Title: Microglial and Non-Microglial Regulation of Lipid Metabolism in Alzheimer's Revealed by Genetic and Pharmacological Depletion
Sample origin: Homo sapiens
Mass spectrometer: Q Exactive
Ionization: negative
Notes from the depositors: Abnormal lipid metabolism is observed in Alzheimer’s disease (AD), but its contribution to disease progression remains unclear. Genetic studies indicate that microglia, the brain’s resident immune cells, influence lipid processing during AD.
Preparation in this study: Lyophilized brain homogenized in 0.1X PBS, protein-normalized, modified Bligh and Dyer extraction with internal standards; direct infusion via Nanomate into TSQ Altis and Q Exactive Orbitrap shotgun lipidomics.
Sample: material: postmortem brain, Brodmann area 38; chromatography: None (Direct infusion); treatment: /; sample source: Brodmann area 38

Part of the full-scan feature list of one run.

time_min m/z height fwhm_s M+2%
0.20 681.437 1.4e5 15 -
0.20 711.431 1.3e5 24 -
0.20 778.531 1.2e5 9 -
0.20 715.468 1.1e5 23 -
0.20 903.634 1.1e5 6 -
0.20 761.487 9.2e4 4 -
0.20 792.547 8.2e4 6 -
0.21 821.509 1.1e5 9 -
0.21 593.366 8.9e4 6 -
0.21 801.540 7.8e4 8 -
0.21 844.556 7.6e4 8 -
0.21 606.874 7.4e4 9 -
0.21 901.537 7.4e4 7 -
0.21 722.966 6.9e4 10 -
0.22 857.460 9.6e4 15 -
0.24 715.320 7.9e4 7 -
0.26 747.472 9.5e4 8 -
0.26 842.584 8.9e4 9 -
0.27 713.989 1.1e5 8 -
0.27 976.775 9.0e4 26 -
0.30 795.510 8.8e4 5 -
0.30 792.547 7.7e4 10 -
0.37 748.478 9.5e4 3 -
0.37 722.464 7.9e4 6 -
0.44 766.509 8.9e4 3 -
0.44 687.289 8.0e4 4 -
0.55 746.506 1.2e5 28 -
0.55 713.487 1.1e5 20 -
0.55 916.492 8.3e4 6 -
0.55 841.566 8.0e4 18 -
0.55 756.375 7.2e4 6 -
0.56 749.488 2.1e5 6 -
0.56 776.553 1.1e5 7 -
0.56 795.529 8.7e4 4 -
0.64 768.524 2.0e5 21 -
0.65 776.553 9.4e4 9 -
0.65 841.569 8.1e4 19 -
0.65 823.525 7.4e4 14 -
0.65 860.536 6.9e4 14 -
0.69 941.796 1.3e5 21 -
0.69 726.537 1.0e5 44 -
0.69 816.526 1.0e5 71 -
0.70 688.476 9.5e4 43 -
0.70 758.491 8.8e4 14 -
0.70 834.480 7.5e4 75 -
0.70 886.599 7.3e4 7 -
0.70 556.311 6.9e4 19 -
0.71 776.553 1.0e5 8 -
0.80 926.925 7.2e4 55 -
0.87 593.366 8.9e4 8 -
0.87 779.535 6.9e4 5 -
0.89 700.410 6.9e4 6 -
0.90 790.531 6.1e5 8 -
0.90 737.487 4.1e5 5 -
0.90 750.493 1.7e5 8 -
0.90 764.517 1.4e5 8 -
0.90 982.834 1.3e5 18 -
0.90 712.982 1.1e5 9 -
0.90 711.472 1.1e5 7 -
0.90 770.524 9.9e4 8 60
0.90 822.556 9.7e4 7 -
0.90 916.843 9.2e4 7 -
0.90 821.509 9.0e4 8 -
0.90 603.317 7.6e4 16 -
0.90 771.511 7.4e4 5 -
0.90 886.600 7.3e4 11 -
0.90 744.548 7.1e4 12 -
0.90 605.868 7.0e4 7 -
0.91 708.431 9.2e5 71 30
0.91 686.470 8.9e5 30 -
0.91 794.540 5.1e5 58 -
0.91 973.775 4.5e5 30 -
0.91 748.469 3.8e5 27 11
0.91 564.274 3.1e5 8 -
0.91 747.490 3.0e5 8 -
0.91 834.577 2.6e5 8 -
0.91 816.569 2.4e5 12 -
0.91 725.989 2.1e5 11 -
0.91 778.569 1.9e5 6 -
0.91 762.500 1.8e5 8 -
0.91 815.557 1.7e5 5 -
0.91 794.563 1.6e5 8 -
0.91 866.584 1.6e5 8 -
0.91 748.981 1.5e5 25 -
0.91 806.489 1.5e5 7 -
0.91 564.530 1.5e5 8 -
0.91 735.472 1.4e5 6 -
0.91 739.502 1.4e5 7 -
0.91 822.521 1.1e5 7 -
0.91 892.611 1.1e5 8 -
0.91 687.289 1.1e5 6 -
0.91 659.544 1.0e5 8 -
0.91 953.831 1.0e5 27 -
0.91 602.017 9.7e4 3 -
0.91 792.546 9.5e4 5 -
0.91 673.388 9.4e4 8 -
0.91 880.488 8.1e4 5 -
0.91 588.274 7.8e4 8 -
0.91 806.564 7.8e4 5 -
0.91 722.507 7.7e4 7 -
0.91 790.495 7.7e4 20 -
0.91 761.989 7.6e4 5 -
0.91 620.915 7.6e4 3 -
0.91 808.563 7.5e4 8 -
0.91 735.289 7.4e4 5 -
0.91 860.934 7.1e4 7 -
0.91 699.490 7.0e4 5 -
0.92 804.510 1.5e5 8 -
0.92 780.511 1.4e5 8 -
0.92 776.553 1.3e5 9 -
0.92 728.005 1.0e5 4 -
1.05 598.491 1.9e5 10 -
1.05 712.480 1.6e5 8 -
1.05 726.365 1.5e5 10 -
1.05 735.974 1.3e5 7 -
1.05 750.996 1.2e5 23 -
1.05 914.576 1.0e5 8 -
1.05 589.180 1.0e5 6 -
1.05 606.373 8.2e4 11 -
1.05 841.570 8.1e4 6 -
1.05 862.610 8.0e4 15 -
1.05 797.542 7.9e4 14 -
1.05 920.642 7.5e4 4 -
1.05 792.547 7.4e4 7 -
1.05 803.535 7.0e4 6 -
1.05 761.989 6.9e4 5 -
1.05 726.997 1.8e5 15 -
1.05 765.561 1.3e5 12 -
1.05 709.364 1.2e5 13 -
1.05 747.472 1.1e5 5 -
1.05 711.974 1.0e5 3 -
1.05 779.572 1.0e5 26 -
1.05 562.515 9.0e4 6 -
1.05 742.532 7.9e4 8 -
1.05 716.517 7.9e4 5 -
1.06 987.833 2.2e5 35 -
1.07 886.836 5.0e5 49 -
1.07 777.557 7.3e4 7 -
1.12 852.835 1.4e5 16 -
1.16 952.828 6.0e5 31 -
1.16 972.826 1.9e5 14 -
1.16 820.846 1.6e5 41 -
1.16 834.555 8.7e4 13 -
1.17 792.547 7.3e4 6 -
1.19 572.303 1.2e6 5 8
1.19 628.365 4.7e5 6 -
1.19 602.313 2.8e5 6 -
1.19 658.376 1.9e5 6 -
1.19 857.460 1.4e5 6 -
1.19 827.450 1.0e5 2 -
1.19 803.338 9.3e4 5 -
1.19 795.566 8.5e4 6 -
1.19 741.377 8.0e4 2 -
1.19 771.387 7.3e4 8 -
1.27 603.317 7.5e4 3 -
1.33 920.838 3.3e5 35 -
1.33 916.844 7.2e4 9 -
1.33 740.004 8.0e4 9 -
1.39 786.844 1.5e5 63 -
1.39 629.369 1.5e5 15 -
1.39 834.555 9.3e4 14 -
1.39 827.450 8.7e4 5 -
1.39 841.571 8.1e4 5 -
1.39 771.387 7.4e4 3 -
1.40 857.460 1.0e5 4 -
1.43 834.565 8.0e4 4 -
1.47 986.829 1.2e6 5 -
1.47 768.524 1.5e5 10 -
1.47 766.509 7.6e4 5 -
1.53 773.526 1.2e5 8 -
1.53 822.521 7.8e4 9 -
1.53 776.553 7.2e4 9 -
1.54 738.494 2.1e5 10 -
1.54 658.376 1.3e5 8 -
1.58 778.569 1.2e5 10 -
1.60 857.460 1.1e5 6 -
1.60 572.303 9.6e5 9 -
1.60 628.365 3.4e5 8 -
1.60 564.274 2.1e5 9 -
1.60 775.541 1.7e5 10 -
1.61 834.522 1.2e7 10 -
1.61 678.429 7.4e6 10 9
1.61 885.541 5.2e6 10 -
1.61 788.537 3.7e6 10 -
1.61 838.552 2.0e6 10 14
1.61 786.522 1.2e6 10 -
1.61 986.829 1.2e6 10 -
1.61 952.828 5.9e5 10 -
1.61 886.837 5.3e5 10 -
1.61 779.511 4.4e5 9 -
1.61 760.506 4.2e5 10 -
1.61 811.525 3.4e5 10 -
1.61 619.912 3.4e5 8 -
1.61 824.538 3.4e5 10 -
1.61 766.532 2.9e5 10 -
1.61 888.615 2.8e5 10 -
1.61 832.543 2.2e5 10 -
1.61 808.543 2.2e5 10 -
1.61 909.541 2.0e5 9 -
1.61 813.541 2.0e5 8 -
1.61 974.779 1.8e5 9 -
1.61 972.826 1.8e5 5 -
1.61 695.471 1.7e5 10 -
1.61 714.465 1.5e5 10 -
1.61 888.549 1.4e5 10 -
1.61 881.511 1.3e5 8 -
1.61 796.535 1.3e5 3 -
1.61 915.489 1.2e5 8 -
1.61 866.513 1.1e5 8 -
1.61 995.550 9.8e4 6 -
1.61 709.364 9.7e4 3 -
1.61 865.495 8.8e4 10 -
1.62 857.510 7.5e5 10 -
1.62 747.511 2.9e5 10 -
1.62 832.507 2.7e5 10 -
1.62 849.540 2.4e5 10 -
1.62 791.533 2.2e5 10 -
1.62 818.527 1.9e5 10 -
1.62 906.626 1.8e5 10 -
1.62 745.479 1.6e5 10 -
1.62 815.557 1.2e5 8 -
1.62 913.573 1.1e5 9 -
1.62 578.269 1.1e5 4 -
1.62 726.365 8.0e4 10 -
1.72 735.974 9.1e4 4 -
1.73 708.431 8.3e5 4 25
1.73 794.540 4.0e5 4 39
1.73 973.775 3.7e5 3 32
1.73 790.531 3.2e5 5 -
1.73 909.541 2.6e5 4 -
1.73 600.507 2.4e5 4 38
1.73 972.826 2.3e5 4 -
1.73 748.470 1.6e5 4 -
1.73 598.491 1.6e5 3 -
1.73 578.269 1.6e5 3 41
1.73 836.571 1.5e5 4 -
1.73 809.546 1.5e5 4 -
1.73 557.058 1.5e5 4 -
1.73 861.541 1.4e5 3 -
1.73 784.543 1.3e5 3 -
1.73 768.524 1.3e5 4 -
1.73 913.573 1.3e5 5 -
1.73 905.614 1.3e5 4 -
1.73 762.500 1.2e5 4 -
1.73 780.511 1.2e5 3 -
1.73 834.555 1.1e5 8 -
1.73 982.834 1.0e5 4 -
1.73 726.365 1.0e5 4 -
1.73 709.364 9.5e4 4 24
1.73 941.797 9.4e4 3 -
1.73 816.525 9.2e4 3 -
1.73 778.531 8.9e4 4 -
1.73 575.439 8.9e4 4 -
1.73 850.545 8.7e4 3 -
1.73 765.561 8.6e4 4 -
1.73 841.570 8.2e4 3 -
1.73 659.544 7.6e4 4 -
1.73 722.447 7.2e4 4 -
1.73 776.553 7.2e4 4 -
1.73 867.515 7.1e4 3 -
1.73 974.821 7.0e4 5 -
1.81 806.525 1.4e5 10 -
1.87 776.551 7.2e4 8 -
1.88 834.577 1.2e5 10 -
1.88 865.495 8.5e4 10 -
1.88 802.553 8.2e4 12 -
1.88 713.989 1.0e5 5 -
1.88 565.278 9.2e4 7 -
1.88 748.494 7.9e4 10 -
1.92 658.376 1.3e5 18 -
1.93 601.510 1.1e5 9 -
1.94 557.058 1.4e5 10 -
1.94 578.269 1.4e5 2 -
1.94 768.524 1.1e5 10 -
1.94 834.556 8.1e4 6 -
1.97 628.365 3.3e5 15 -
1.97 573.307 2.5e5 3 -
1.98 903.634 9.1e4 2 -
1.99 578.269 9.1e4 5 -
2.01 750.996 1.4e5 15 -
2.10 834.521 1.3e7 5 19
2.10 678.428 8.7e6 5 9
2.10 885.541 6.2e6 5 15
2.10 788.537 4.4e6 5 9
2.10 838.552 2.4e6 5 14
2.10 693.464 2.2e6 5 9
2.10 986.829 1.6e6 5 2
2.10 786.522 1.5e6 5 -
2.10 778.507 1.2e6 5 11
2.10 883.526 8.4e5 5 -
2.10 857.510 8.1e5 5 13
2.10 952.828 7.9e5 5 -
2.10 708.431 7.3e5 5 26
2.10 848.536 5.8e5 5 15
2.10 686.470 5.5e5 5 9
2.10 619.410 5.2e5 5 -
2.10 591.397 5.1e5 5 -
2.10 760.506 4.9e5 5 24
2.10 811.525 4.8e5 5 -
2.10 812.538 4.7e5 5 -
2.10 744.475 4.3e5 5 -
2.10 794.540 4.1e5 5 41
2.10 888.615 3.9e5 5 20
2.10 737.487 3.5e5 5 -
2.10 747.511 3.5e5 5 25
2.10 973.775 3.4e5 5 38
2.10 808.543 3.2e5 5 11
2.10 814.554 3.0e5 5 -
2.10 832.506 2.7e5 5 -
2.10 818.526 2.6e5 5 -
2.10 750.537 2.6e5 5 -
2.10 736.479 2.5e5 5 -
2.10 906.626 2.3e5 5 -
2.10 972.826 2.1e5 5 35
2.10 852.835 1.9e5 8 -
2.10 808.506 1.8e5 5 -
2.10 714.465 1.8e5 5 -
2.10 598.491 1.7e5 5 -
2.10 750.493 1.6e5 8 -
2.10 852.568 1.6e5 5 -
2.10 726.997 1.5e5 5 -
2.10 850.516 1.5e5 5 -
2.10 773.526 1.4e5 5 35
2.10 910.545 1.4e5 5 -
2.10 861.541 1.4e5 5 -
2.10 820.506 1.4e5 5 -
2.10 735.472 1.3e5 14 -
2.10 892.610 1.2e5 5 -
2.10 575.439 1.2e5 5 46
2.10 916.647 1.1e5 5 -
2.10 995.550 1.1e5 5 -
2.10 709.364 1.1e5 5 20
2.10 918.626 1.0e5 5 -
2.10 746.506 1.0e5 4 -
2.10 898.500 9.8e4 5 -
2.10 711.472 9.7e4 5 -
2.10 982.834 9.7e4 5 -
2.10 822.522 9.6e4 5 -
2.10 765.561 9.4e4 6 -
2.10 860.934 8.5e4 18 -
2.10 826.933 8.4e4 5 -
2.10 673.475 8.0e4 5 -
2.10 605.868 7.6e4 6 -
2.10 758.527 7.4e4 5 -
2.10 586.491 7.2e4 5 -
2.10 723.490 7.0e4 4 -
2.10 710.463 6.9e4 14 -
2.10 777.557 6.9e4 10 -
2.11 886.836 6.8e5 5 -
2.11 920.838 4.6e5 5 -
2.11 824.537 4.3e5 5 -
2.11 766.532 3.7e5 5 -
2.11 904.610 2.8e5 5 -
2.11 600.507 2.7e5 5 35
2.11 747.490 2.6e5 5 -
2.11 724.479 2.4e5 5 -
2.11 564.274 2.3e5 5 -
2.11 902.631 2.0e5 5 -
2.11 786.844 2.0e5 8 -
2.11 723.472 1.9e5 8 -
2.11 863.557 1.8e5 5 -
2.11 866.584 1.7e5 5 -
2.11 836.572 1.6e5 5 -
2.11 768.524 1.5e5 5 52
2.11 712.479 1.5e5 8 -
2.11 881.510 1.5e5 5 -
2.11 578.269 1.5e5 3 57
2.11 557.058 1.5e5 4 -
2.11 797.526 1.3e5 5 -
2.11 794.525 1.2e5 5 -
2.11 915.488 1.2e5 5 -
2.11 701.506 1.2e5 5 -
2.11 806.489 1.2e5 5 -
2.11 866.513 1.1e5 5 -
2.11 726.365 1.1e5 5 -
2.11 802.532 1.1e5 5 -
2.11 941.797 1.1e5 5 32
2.11 926.925 1.1e5 8 -
2.11 932.642 1.0e5 5 -
2.11 979.556 9.6e4 5 -
2.11 822.556 9.2e4 4 -
2.11 593.366 8.5e4 13 -
2.11 805.495 8.5e4 5 -
2.11 640.341 8.3e4 5 -
2.11 802.552 8.3e4 5 63
2.11 659.544 8.2e4 5 -
2.11 816.526 7.5e4 5 -
2.11 918.826 7.5e4 8 -
2.11 722.446 7.3e4 5 -
2.11 842.584 7.1e4 8 -
2.11 593.231 7.0e4 5 -
2.12 806.525 1.3e5 5 -
2.13 572.303 1.0e6 5 -
2.13 810.522 9.4e5 5 -
2.13 832.542 2.7e5 5 -
2.13 816.569 2.3e5 5 -
2.13 774.538 2.3e5 5 -
2.13 749.989 2.0e5 14 -
2.13 775.541 2.0e5 5 -
2.13 592.401 1.6e5 5 -
